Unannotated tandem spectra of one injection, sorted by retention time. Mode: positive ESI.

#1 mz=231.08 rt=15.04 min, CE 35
Tall:
185.0310
Medium:
213.0825
Short:
194.9547, 189.8775, 186.8632, 170.9466, 140.9102

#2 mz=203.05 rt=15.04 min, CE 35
Tall:
184.9081
Medium:
160.9784, 142.9627, 112.9943

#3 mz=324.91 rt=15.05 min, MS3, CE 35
Tall:
288.5207, 270.9485, 162.9416
Medium:
232.1656, 144.8457
Short:
306.9154

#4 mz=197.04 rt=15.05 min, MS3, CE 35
Tall:
178.7854, 154.9884, 153.0571, 150.9607, 108.0022, 83.9814

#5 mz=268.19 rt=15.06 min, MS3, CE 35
Tall:
212.0445
Short:
252.1383

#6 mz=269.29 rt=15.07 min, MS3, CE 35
Tall:
213.1365
Medium:
253.2388, 212.0665

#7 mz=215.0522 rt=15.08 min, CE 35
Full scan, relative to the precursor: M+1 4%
Tall:
197.0617
Short:
172.8563, 114.9516

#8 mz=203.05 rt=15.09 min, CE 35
Tall:
185.0327, 143.0080, 112.9675
Short:
159.0854, 114.8408, 94.8907, 88.0124

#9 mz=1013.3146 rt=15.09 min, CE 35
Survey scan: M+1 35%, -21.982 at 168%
Tall:
953.3899, 851.4172, 833.3402, 689.2711
Medium:
671.3586, 509.3797
Short:
893.2902, 791.2794, 527.3508, 347.2370

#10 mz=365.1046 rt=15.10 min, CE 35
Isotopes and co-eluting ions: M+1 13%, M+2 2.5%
Tall:
348.1728, 347.0751, 306.1774, 305.0899, 204.0122, 203.0072
Medium:
276.1695, 275.1713, 186.0754, 185.0611
Short:
357.7519, 237.1296

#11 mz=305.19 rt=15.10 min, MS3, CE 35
Tall:
245.1354
Short:
287.1524, 275.0944, 184.8411, 143.0351

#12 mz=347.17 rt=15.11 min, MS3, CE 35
Tall:
329.0927, 317.1690, 185.0615
Medium:
287.3178, 259.3478, 214.1582, 203.0661

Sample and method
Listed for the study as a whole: food metagenome, blank sample
Mass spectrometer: LTQ-FT (Thermo Fisher Scientific)
Run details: food: Bread; organism: food metagenome
Study: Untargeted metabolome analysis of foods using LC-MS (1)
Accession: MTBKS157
